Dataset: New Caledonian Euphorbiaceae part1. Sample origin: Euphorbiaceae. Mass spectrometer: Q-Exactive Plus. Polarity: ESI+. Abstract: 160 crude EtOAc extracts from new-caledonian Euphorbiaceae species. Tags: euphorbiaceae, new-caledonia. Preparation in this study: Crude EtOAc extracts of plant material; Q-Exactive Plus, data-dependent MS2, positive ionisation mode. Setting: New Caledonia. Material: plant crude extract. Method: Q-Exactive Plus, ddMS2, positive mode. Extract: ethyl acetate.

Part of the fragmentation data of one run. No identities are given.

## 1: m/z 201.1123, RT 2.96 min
111.044:999 101.060:764 55.055:579 129.055:544 201.112:295 83.050:220 147.065:112 155.974:70 177.956:56 112.048:47 145.101:33 102.064:31

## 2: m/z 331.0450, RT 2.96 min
299.018:999 331.044:557 316.021:498 271.023:145 300.022:121 315.013:77 317.024:56

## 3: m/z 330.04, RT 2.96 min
299.018:999 316.021:514 315.013:219 330.037:149 271.023:145 315.086:39

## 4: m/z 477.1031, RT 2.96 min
345.060:999 330.037:188 346.064:141 313.034:135 314.041:134

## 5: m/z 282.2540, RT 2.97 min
60.056:999 128.118:854 81.070:576 282.253:269 95.086:138 69.070:109 137.132:67 129.122:32

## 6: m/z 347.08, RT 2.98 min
332.052:999 317.029:673 347.076:601 333.055:113 318.032:63 331.040:43 315.047:40 314.038:39

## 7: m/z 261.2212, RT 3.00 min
95.086:999 149.132:756 243.210:614 81.070:485 261.221:442 147.117:427 109.101:398 121.101:397 107.086:396 187.148:391 161.132:386 173.132:332 135.117:330 123.117:313 93.070:285 159.117:238 163.148:223 133.101:221

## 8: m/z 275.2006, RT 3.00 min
229.195:999 275.200:725 135.117:680 121.101:643 95.086:627 173.133:561 81.070:511 107.086:511 133.101:485 147.117:483 149.132:475 159.117:448 257.190:437 93.070:330 145.101:269 119.086:267 109.101:265 219.138:222

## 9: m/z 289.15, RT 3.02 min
195.091:999 196.095:229 289.152:229 94.065:118

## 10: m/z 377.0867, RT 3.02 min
362.062:999 347.039:716 377.086:587 361.055:367 344.052:290 319.044:136 363.066:113 329.029:112 345.058:95 348.043:84 114.091:50 313.034:47

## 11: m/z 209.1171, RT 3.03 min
95.086:999 93.070:947 135.117:834 107.086:731 145.101:668 79.055:531 81.070:500 163.111:490 203.938:359 55.055:318 67.055:318 121.101:297 83.086:281 119.085:239 107.049:227 69.070:220 121.065:218 117.070:208

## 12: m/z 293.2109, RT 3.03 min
275.200:999 149.096:757 257.190:325 293.211:213 121.101:135 276.204:134 81.070:119 93.070:102 95.086:78 150.100:76 107.086:74 109.101:71 147.117:71 119.086:62 135.117:56 151.111:36 123.117:34 67.055:34

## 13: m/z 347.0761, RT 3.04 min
347.076:999 332.052:884 331.044:454 314.041:421 317.029:374 297.039:176 114.091:134 289.034:107 315.046:88 333.056:84 286.048:49 318.033:44

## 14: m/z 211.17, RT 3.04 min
107.086:999 71.050:576 135.117:415 105.070:394 95.086:243 175.148:231 81.070:192 133.101:185 93.070:166 109.101:156 167.070:151 119.085:145 69.070:140 125.096:118 193.158:110 83.086:100 79.055:93 123.117:89

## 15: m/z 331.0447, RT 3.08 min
299.018:999 331.044:544 316.021:494 271.023:129 300.022:113 315.013:70 317.024:47

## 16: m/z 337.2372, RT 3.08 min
319.226:999 149.096:836 121.101:205 301.216:177 95.086:172 93.070:156 283.205:153 320.230:142 306.206:141 81.070:124 133.101:124 107.085:120 163.112:112 159.117:103 109.101:103 173.132:98 123.117:93 119.085:91

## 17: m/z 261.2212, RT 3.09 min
147.117:999 243.210:877 81.070:824 95.086:806 97.101:781 161.132:677 261.221:580 149.132:579 179.143:545 121.101:517 109.101:508 107.086:472 135.116:448 187.148:403 173.132:401 203.179:372 133.101:357 119.086:347

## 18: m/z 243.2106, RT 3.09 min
243.210:999 187.148:388 147.117:347 173.132:322 95.086:305 161.132:300 81.070:266 159.117:245 119.085:230 133.101:227 149.132:210 145.101:209 107.086:209 109.101:202 201.163:185 135.116:185 105.070:180 121.101:153

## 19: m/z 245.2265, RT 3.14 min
81.070:999 107.086:602 95.086:480 121.101:419 245.226:372 149.133:341 135.117:267 123.117:234 109.101:209 137.132:198 189.164:192 97.101:189 163.148:179 161.132:174 175.148:169 93.070:160 147.117:158 69.070:157

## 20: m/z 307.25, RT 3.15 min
288.240:999 95.086:983 81.070:902 270.229:859 164.151:837 107.086:738 150.136:677 109.101:616 111.081:611 163.148:591 123.081:546 149.132:521 121.101:507 93.070:493 110.105:492 108.089:485 96.089:479 136.120:437

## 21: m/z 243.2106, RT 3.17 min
243.210:999 187.148:350 173.132:302 95.086:260 147.117:246 119.086:245 159.117:237 81.070:234 107.086:222 161.132:221 201.164:216 145.101:198 105.070:192 121.101:189 163.148:181 149.132:177 133.101:161 135.117:138

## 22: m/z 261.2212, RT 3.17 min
243.210:999 261.221:713 95.086:536 109.101:494 203.179:484 187.148:451 147.117:447 107.086:436 121.101:364 123.117:361 81.070:340 135.117:334 119.086:326 161.132:317 133.101:298 205.159:294 173.132:287 159.117:254

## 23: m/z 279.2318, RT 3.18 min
243.210:999 93.070:752 109.101:689 95.086:538 107.086:443 149.023:407 187.148:369 69.070:352 119.086:341 81.070:338 137.096:324 135.117:273 147.117:263 163.148:255 261.222:221 173.132:220 149.133:205 83.086:197

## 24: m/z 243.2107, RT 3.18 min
243.210:999 187.148:397 95.086:364 81.070:325 173.132:304 119.086:302 107.086:293 147.117:283 159.117:264 105.070:261 161.132:255 145.101:243 149.132:219 121.101:209 201.163:207 163.148:201 135.117:181 133.101:176

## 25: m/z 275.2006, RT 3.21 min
229.195:999 275.200:315 147.117:279 95.086:275 173.132:251 121.101:227 135.117:215 133.101:174 107.086:162 159.117:139 109.101:119 81.070:114 119.086:104 230.198:103 93.070:98 145.101:97 105.070:85 83.086:83

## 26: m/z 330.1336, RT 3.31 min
298.107:999 121.065:135 299.110:114 178.050:111 136.076:70 163.039:52

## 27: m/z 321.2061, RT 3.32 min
321.205:999 215.179:465 261.185:425 95.086:194 107.086:146 257.189:141 109.101:115 201.163:109 149.096:103 121.102:102 147.116:92 159.116:92 81.070:91 135.116:91 239.180:89 93.070:86 275.200:79 145.101:73

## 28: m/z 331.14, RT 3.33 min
298.107:999 299.110:435 121.065:178 178.050:152 136.076:87 163.039:63 300.112:35 299.019:35

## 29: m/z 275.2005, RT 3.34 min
133.101:999 275.200:919 105.070:692 147.117:690 119.086:649 81.070:449 107.086:430 93.070:414 145.101:393 121.101:377 91.055:377 95.086:334 67.055:301 131.085:277 161.132:270 159.117:267 79.055:258 173.132:230

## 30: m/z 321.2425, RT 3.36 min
95.086:999 109.101:608 81.070:520 121.101:488 107.086:480 285.221:477 135.117:428 93.070:412 161.132:390 119.086:385 133.101:385 147.117:378 145.101:370 159.117:368 303.232:348 267.210:296 105.070:290 173.132:277
